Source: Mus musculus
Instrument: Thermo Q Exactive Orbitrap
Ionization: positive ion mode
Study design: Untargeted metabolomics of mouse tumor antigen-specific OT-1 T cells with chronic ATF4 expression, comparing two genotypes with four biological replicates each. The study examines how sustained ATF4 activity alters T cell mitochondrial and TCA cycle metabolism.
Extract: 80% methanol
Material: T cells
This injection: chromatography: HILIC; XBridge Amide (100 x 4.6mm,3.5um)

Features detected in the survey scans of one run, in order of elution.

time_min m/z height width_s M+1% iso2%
20.84 171.1490 1.6e6 710 9 -
20.84 123.0553 1.1e6 91 6 -
20.98 84.0808 1.1e6 315 - -
21.01 74.0600 1.4e6 58 - -
21.10 79.9897 8.1e5 57 - -
21.28 167.1178 1.8e6 269 - -
21.30 74.0964 2.1e6 63 - -
21.65 83.0603 1.8e6 21 - -
21.71 74.0600 1.3e6 18 - -
21.74 83.0603 1.9e6 14 - -
21.74 60.0446 1.3e6 101 - -
21.77 79.9897 9.0e5 33 - -
21.83 181.1334 1.9e6 271 - -
21.92 83.0604 1.9e6 9 - -
21.92 74.0965 1.8e6 9 - -
22.07 83.0604 2.0e6 7 - -
22.18 74.0601 1.1e6 11 - -
22.21 90.0913 8.4e5 27 - -
22.36 79.9897 8.7e5 19 - -
22.42 74.0965 1.7e6 9 - -
22.51 74.0600 1.1e6 39 - -
22.72 83.0603 2.4e6 21 - -
22.74 79.9897 1.0e6 18 - -
22.92 83.0603 2.1e6 12 - -
22.92 90.0913 8.2e5 136 - -
22.95 74.0964 2.0e6 34 - -
23.64 132.1018 1.0e7 12 - -
23.76 74.0964 2.0e6 29 - -
23.79 83.0603 2.9e6 16 - -
24.00 79.9897 1.3e6 104 - -
24.00 74.0601 1.1e6 118 - -
24.51 83.0604 4.2e6 47 - -
24.60 79.9897 1.4e6 19 - -
24.63 83.0603 1.1e7 7 - -
24.63 122.0964 1.1e6 127 - -
24.63 129.1023 9.2e5 354 - -
24.66 81.0448 1.8e6 9 - -
24.74 83.0603 2.0e7 9 - -
24.74 95.0603 1.8e6 12 - -
24.74 124.0869 1.5e6 74 - -
